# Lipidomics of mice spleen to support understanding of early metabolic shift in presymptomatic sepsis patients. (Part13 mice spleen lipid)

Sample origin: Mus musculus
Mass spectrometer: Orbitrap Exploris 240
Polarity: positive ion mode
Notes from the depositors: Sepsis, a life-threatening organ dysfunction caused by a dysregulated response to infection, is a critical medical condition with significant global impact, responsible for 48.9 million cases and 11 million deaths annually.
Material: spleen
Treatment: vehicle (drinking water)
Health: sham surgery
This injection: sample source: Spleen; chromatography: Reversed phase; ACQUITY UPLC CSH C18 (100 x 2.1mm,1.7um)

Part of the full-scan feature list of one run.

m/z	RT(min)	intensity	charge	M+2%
860.544	3.93	4.9e5	1	15
422.294	3.93	2.8e5	1	-
560.423	3.93	2.7e5	1	-
321.315	3.93	1.8e5	1	-
716.193	3.95	2.2e5	1	49
822.147	4.03	7.2e5	1	66
214.918	4.03	2.1e5	-	-
669.155	4.04	9.9e5	1	49
760.255	4.04	9.1e5	1	54
586.438	4.04	8.8e5	1	9
706.193	4.04	6.2e5	1	20
513.349	4.04	5.8e5	1	-
746.237	4.04	5.0e5	1	50
371.240	4.04	2.9e5	-	-
725.122	4.04	2.4e5	1	52
558.404	4.04	1.8e5	1	-
732.223	4.05	1.3e6	1	49
709.147	4.05	5.4e5	1	45
836.544	4.06	7.3e5	1	21
656.226	4.06	2.6e5	-	-
538.181	4.07	9.9e5	1	32
429.089	4.07	2.1e5	1	20
852.230	4.08	5.2e5	1	61
398.399	4.08	4.3e5	1	-
470.420	4.09	1.6e6	1	5
492.403	4.09	6.6e5	1	-
543.510	4.09	5.9e5	1	-
730.245	4.10	9.9e5	-	-
731.246	4.10	7.7e5	1	32
489.055	4.10	2.3e5	1	-
595.137	4.12	1.4e6	1	42
505.086	4.12	6.0e5	1	35
675.677	4.12	4.6e5	1	-
707.169	4.12	4.5e5	1	46
723.143	4.12	3.4e5	1	62
685.185	4.12	3.1e5	-	-
577.126	4.12	3.0e5	1	40
471.299	4.12	2.2e5	-	-
687.185	4.12	2.2e5	-	-
312.326	4.13	5.8e5	1	-
706.212	4.13	5.7e5	1	-
686.187	4.13	2.9e5	-	-
360.324	4.13	2.6e5	-	-
798.264	4.14	2.2e5	-	-
746.261	4.14	1.9e5	-	-
520.333	4.14	1.9e5	-	-
299.062	4.15	6.0e5	1	18
639.273	4.15	4.7e5	1	21
209.102	4.15	2.2e5	-	-
281.052	4.15	1.8e5	-	-
202.078	4.16	1.6e6	1	-
503.107	4.16	8.9e5	1	28
598.148	4.16	6.8e5	1	39
638.271	4.16	6.7e5	-	-
617.153	4.16	4.4e5	1	41
593.158	4.16	4.1e5	-	-
203.086	4.16	2.8e5	-	-
628.249	4.16	2.7e5	-	-
536.165	4.16	2.3e5	-	-
503.887	4.17	2.4e6	2	-
955.570	4.17	2.6e5	1	-
804.489	4.17	2.2e5	-	-
1006.767	4.18	6.4e5	1	30
822.147	4.18	6.3e5	-	-
823.148	4.18	5.4e5	1	46
336.261	4.18	2.7e5	3	-
934.638	4.19	2.9e5	1	-
642.211	4.20	1.1e6	1	37
853.230	4.24	2.2e5	1	43
758.276	4.26	3.0e5	1	52
812.544	4.28	1.0e6	1	13
795.517	4.28	2.2e5	1	17
538.181	4.29	8.0e5	1	31
223.064	4.29	3.0e5	-	-
429.089	4.30	2.1e5	-	-
598.149	4.33	2.3e5	1	46
856.512	4.34	4.1e5	1	20
808.223	4.34	2.2e5	-	-
886.559	4.34	1.9e5	1	-
653.441	4.35	2.0e5	1	-
726.530	4.36	2.2e6	1	15
670.468	4.36	1.5e6	1	10
822.147	4.36	9.3e5	1	57
698.499	4.36	5.6e5	1	-
712.516	4.36	3.5e5	1	-
818.241	4.36	2.9e5	-	-
850.179	4.36	2.3e5	1	60
222.112	4.36	1.9e5	-	-
714.250	4.37	3.4e5	1	47
838.559	4.37	2.2e5	1	-
783.110	4.39	9.4e5	1	60
503.887	4.39	7.1e5	2	-
667.177	4.39	5.3e5	-	-
727.143	4.39	4.7e5	-	-
728.144	4.39	3.6e5	-	-
819.242	4.39	2.2e5	-	-
820.240	4.39	2.0e5	1	-
790.212	4.40	1.9e6	1	62
804.227	4.40	6.8e5	1	62
729.142	4.40	2.9e5	1	-
669.176	4.40	2.5e5	1	-
853.231	4.40	2.2e5	-	-
1006.768	4.40	2.1e5	1	-
854.229	4.40	1.9e5	-	-
788.543	4.42	9.6e5	1	13
668.177	4.42	3.6e5	-	-
771.517	4.42	3.1e5	1	-
758.276	4.42	2.4e5	-	-
337.274	4.42	1.9e5	-	-
780.191	4.44	3.8e5	1	57
496.472	4.44	2.9e5	1	-
445.120	4.46	1.6e6	1	23
580.228	4.46	1.1e6	1	25
355.070	4.46	4.5e5	1	20
239.095	4.46	2.8e5	-	-
221.084	4.46	2.5e5	-	-
972.164	4.47	4.4e5	1	68
535.170	4.47	2.5e5	-	-
573.126	4.47	1.9e5	1	45
422.399	4.48	1.5e6	1	4
924.559	4.48	2.4e5	1	-
828.566	4.50	2.4e5	-	-
827.567	4.50	1.9e5	-	-
843.603	4.51	8.3e5	1	15
857.615	4.51	6.8e5	1	20
842.578	4.51	3.1e5	-	-
806.507	4.51	2.0e5	1	-
412.306	4.53	2.0e5	2	-
823.604	4.55	4.5e5	1	18
751.619	4.56	2.1e6	1	12
376.313	4.56	1.9e6	2	-
640.195	4.56	1.2e6	1	52
299.062	4.56	5.1e5	1	14
654.210	4.56	2.7e5	-	-
655.211	4.56	2.3e5	1	-
595.137	4.57	2.2e6	1	40
585.349	4.60	2.9e5	1	-
658.439	4.61	6.2e5	1	14
832.511	4.61	4.0e5	1	-
743.174	4.63	2.1e5	1	67
806.243	4.63	1.8e5	1	54
888.575	4.67	3.5e5	1	19
900.560	4.69	2.0e5	1	-
297.082	4.74	1.6e6	-	-
223.063	4.74	1.6e6	-	-
519.139	4.74	9.2e5	-	-
359.028	4.76	2.1e6	-	-
817.258	4.76	1.9e6	-	-
389.112	4.76	1.6e6	-	-
429.089	4.77	1.9e6	-	-
225.043	4.77	1.7e6	-	-
503.107	4.77	1.6e6	-	-
268.978	4.77	1.6e6	-	-
285.010	4.77	1.2e6	-	-
827.244	4.77	8.0e5	-	-
712.514	4.81	1.8e6	-	-
653.442	4.81	1.4e6	-	-
612.163	4.82	5.3e5	-	-
698.499	4.83	2.2e6	1	-
368.425	4.83	2.4e5	-	-
596.223	4.84	2.7e5	-	-
875.652	4.84	2.1e5	-	-
829.557	4.84	1.8e5	-	-
552.197	4.85	2.3e6	1	27
282.905	4.85	3.0e5	-	-
751.619	4.86	1.6e6	1	16
838.559	4.86	1.0e6	1	16
376.313	4.86	9.6e5	2	-
912.196	4.86	3.3e5	1	82
573.126	4.86	2.0e5	1	-
344.228	4.87	1.8e5	-	-
447.118	4.89	2.3e5	-	-
608.465	4.91	2.9e5	1	-
747.152	4.92	7.2e5	1	23
804.226	4.92	4.5e5	-	-
818.241	4.92	2.6e5	-	-
745.154	4.93	1.1e6	-	-
783.110	4.93	8.8e5	1	64
746.154	4.93	8.7e5	-	-
819.241	4.93	2.4e5	1	-
790.211	4.94	2.2e6	1	56
864.574	4.94	4.6e5	1	-
805.225	4.94	3.8e5	1	28
430.653	4.95	2.7e5	3	-
836.199	4.96	1.4e6	1	62
645.476	4.96	5.0e5	2	-
696.483	4.96	2.5e5	1	-
752.545	4.97	3.0e5	1	50
519.139	5.01	9.9e5	-	-
503.108	5.01	4.7e5	1	27
624.254	5.01	2.5e5	1	39
520.140	5.02	5.6e5	1	21
878.569	5.05	3.7e5	1	20
818.240	5.06	2.0e5	-	-
804.554	5.07	6.6e5	1	21
822.146	5.09	2.0e5	-	-
823.147	5.09	1.8e5	-	-
566.213	5.11	3.5e5	-	-
469.365	5.11	3.3e5	-	-
567.213	5.11	2.1e5	1	23
675.544	5.11	2.1e5	1	-
470.369	5.11	1.8e5	1	-
429.373	5.12	6.4e5	1	11
972.164	5.12	2.9e5	1	81
448.391	5.12	2.2e5	1	-
840.575	5.13	6.6e5	1	17
797.533	5.15	2.0e5	1	-
814.559	5.16	7.7e5	1	13
535.170	5.16	5.8e5	1	37
552.197	5.16	3.3e5	1	22
684.454	5.16	2.7e5	1	13
778.538	5.18	4.7e5	1	-
672.454	5.18	3.6e5	1	16
900.560	5.18	1.9e5	1	25
926.249	5.19	3.9e5	1	80
788.543	5.19	2.0e5	1	-
678.507	5.23	4.7e5	1	10
650.470	5.23	2.2e5	1	-
669.155	5.26	9.9e5	1	42
714.214	5.26	2.6e5	1	50
707.112	5.26	2.1e5	1	46
780.554	5.28	8.2e5	1	14
804.227	5.29	2.4e6	1	60
783.110	5.29	2.1e6	1	64
767.135	5.29	1.6e6	1	53
818.241	5.30	9.7e5	1	52
745.154	5.30	3.8e5	1	75
763.544	5.32	1.0e6	1	19
672.166	5.32	3.8e5	1	47
462.147	5.33	1.8e6	1	23
701.559	5.33	1.3e6	1	11
612.200	5.33	1.2e6	1	45
445.120	5.33	1.1e6	1	25
790.559	5.34	1.3e6	1	17
773.533	5.34	5.8e5	1	14
795.514	5.34	2.3e5	1	-
755.521	5.35	2.0e5	1	-
804.554	5.38	1.3e6	1	15
808.512	5.38	1.2e6	1	15
426.431	5.39	4.5e5	1	-
222.113	5.39	1.9e5	-	-
926.250	5.40	2.5e5	1	77
355.070	5.41	9.0e5	1	23
656.425	5.41	3.5e5	1	-
697.253	5.41	2.9e5	-	-
684.257	5.41	2.5e5	1	-
804.264	5.41	2.2e5	1	70
912.197	5.42	2.0e6	1	78
684.454	5.42	1.3e6	1	16
704.523	5.42	1.2e6	1	11
712.292	5.42	7.1e5	1	48
691.172	5.42	6.5e5	1	45
726.305	5.42	5.0e5	1	54
611.364	5.42	4.7e5	1	-
671.182	5.42	4.3e5	-	-
968.261	5.42	3.9e5	-	-
672.179	5.42	3.3e5	-	-
577.126	5.42	2.5e5	-	-
954.242	5.42	2.4e5	1	84
711.268	5.42	2.3e5	-	-
202.078	5.44	1.7e6	1	-
940.229	5.44	6.9e5	1	98
969.261	5.44	3.9e5	1	44
203.086	5.44	3.8e5	-	-
578.127	5.44	2.2e5	-	-
484.384	5.44	2.0e5	-	-
745.262	5.44	2.0e5	-	-
744.261	5.45	2.3e5	-	-
716.229	5.46	1.1e6	1	42
728.523	5.47	2.3e5	1	-
419.314	5.49	2.4e5	2	-
837.620	5.51	4.1e5	1	-
599.504	5.52	3.1e5	1	-
876.560	5.53	2.0e6	1	15
859.533	5.53	4.9e5	1	18
834.528	5.53	4.6e5	1	16
897.481	5.53	2.1e5	1	-
754.538	5.55	2.4e6	1	11
790.212	5.55	2.0e6	1	61
818.241	5.55	9.6e5	1	64
767.135	5.55	5.8e5	1	62
881.515	5.55	3.4e5	1	-
804.226	5.56	1.0e6	1	52
783.110	5.56	6.6e5	1	63
745.154	5.56	4.0e5	1	59
517.903	5.57	9.8e5	2	-
1034.798	5.57	2.6e5	1	25
788.269	5.63	2.9e5	1	64
912.197	5.67	2.1e6	1	73
612.200	5.67	1.4e6	1	41
968.260	5.67	1.1e6	1	74
940.228	5.67	1.0e6	1	76
954.244	5.67	3.6e5	1	82
917.146	5.67	2.2e5	1	72
933.127	5.68	2.8e5	1	80
907.531	5.68	2.5e5	1	-
877.160	5.69	1.9e5	-	-
923.498	5.69	1.8e5	1	-
902.575	5.70	1.9e6	1	17
754.563	5.71	1.7e6	1	16
698.499	5.71	1.2e6	1	12
832.576	5.71	1.1e6	-	-
726.530	5.71	5.0e5	1	-
885.549	5.71	3.9e5	1	18
740.546	5.71	2.9e5	1	-
625.519	5.71	2.4e5	1	-
852.555	5.72	3.5e5	1	-
784.513	5.73	1.7e6	1	15
812.523	5.73	6.0e5	1	15
762.507	5.73	5.0e5	1	20
806.496	5.73	1.8e5	1	-
714.214	5.74	5.8e5	-	-
840.576	5.74	2.4e5	1	-
752.520	5.74	1.8e5	-	-
836.199	5.77	2.1e6	1	69
864.231	5.77	5.3e5	-	-
865.232	5.77	5.3e5	1	41
715.215	5.77	5.2e5	1	35
833.577	5.77	2.5e5	1	-
804.265	5.77	1.8e5	-	-
801.161	5.78	2.5e5	1	72
878.248	5.78	2.1e5	1	62
804.552	5.80	2.9e5	-	-
940.228	5.83	1.4e6	1	73
954.244	5.83	5.7e5	1	87
968.260	5.84	1.9e6	1	73
933.127	5.84	3.7e5	1	88
918.147	5.84	2.9e5	1	42
917.145	5.85	2.6e5	-	-
689.559	5.86	9.2e5	1	12
788.268	5.86	2.3e5	1	44
790.576	5.86	2.0e5	-	-
371.101	5.87	1.8e6	1	19
445.120	5.87	6.5e5	1	28
647.144	5.87	3.1e5	1	43
468.389	5.87	1.8e5	-	-
654.247	5.89	1.6e6	1	40
355.070	5.89	3.5e5	1	19
668.263	5.89	2.5e5	1	-
878.575	5.90	3.5e5	1	-
810.528	5.91	6.2e5	1	-
517.902	5.92	2.6e5	2	-
368.389	5.92	2.2e5	1	-
928.591	5.93	1.9e5	1	-
760.512	5.94	5.2e5	1	-
790.212	5.96	1.5e6	1	61
793.211	5.96	4.5e5	1	15
804.226	5.97	3.8e5	1	65
783.110	5.97	3.6e5	1	59
818.240	5.97	2.8e5	1	67
778.536	5.98	2.1e5	1	-
593.158	6.00	1.7e6	1	40
672.241	6.00	2.5e5	-	-
692.523	6.01	2.6e5	1	-
890.522	6.07	2.2e5	-	-
595.136	6.08	1.1e6	1	61
723.143	6.08	6.5e5	1	-
745.261	6.08	1.9e5	-	-
788.523	6.09	2.0e6	1	-
685.187	6.09	2.0e6	-	-
686.186	6.09	1.6e6	-	-
828.551	6.09	9.4e5	1	-
730.245	6.09	4.6e5	-	-
687.185	6.11	1.2e6	1	-
628.193	6.11	3.8e5	-	-
857.202	6.14	1.3e6	-	-
852.165	6.15	2.2e6	1	-
371.101	6.15	1.7e6	-	-
225.043	6.15	1.2e6	-	-
213.065	6.15	7.4e5	-	-
212.559	6.15	7.4e5	-	-
301.058	6.15	4.3e5	-	-
213.060	6.15	4.3e5	-	-
864.267	6.16	2.2e6	1	61
285.010	6.16	1.2e6	-	-
738.508	6.16	1.1e6	-	-
852.335	6.17	2.2e6	-	-
891.277	6.17	2.2e6	-	-
359.029	6.17	1.9e6	-	-
268.978	6.17	1.5e6	-	-
445.120	6.17	1.3e6	-	-
212.566	6.17	1.2e6	-	-
360.029	6.17	1.0e6	-	-
429.089	6.17	9.8e5	-	-
858.200	6.17	8.5e5	-	-
212.816	6.17	8.2e5	-	-
223.064	6.17	7.5e5	-	-
415.037	6.17	6.1e5	-	-
835.231	6.17	5.9e5	-	-
819.212	6.18	1.1e6	-	-
308.026	6.18	8.4e5	-	-
877.262	6.19	1.7e6	-	-
832.584	6.22	1.2e6	-	-
842.591	6.22	7.5e5	-	-
282.905	6.23	3.7e5	-	-
616.462	6.23	2.5e5	-	-
564.251	6.25	9.9e5	1	29
519.139	6.26	7.5e5	1	28
718.538	6.26	7.3e5	1	-
751.582	6.26	4.7e5	-	-
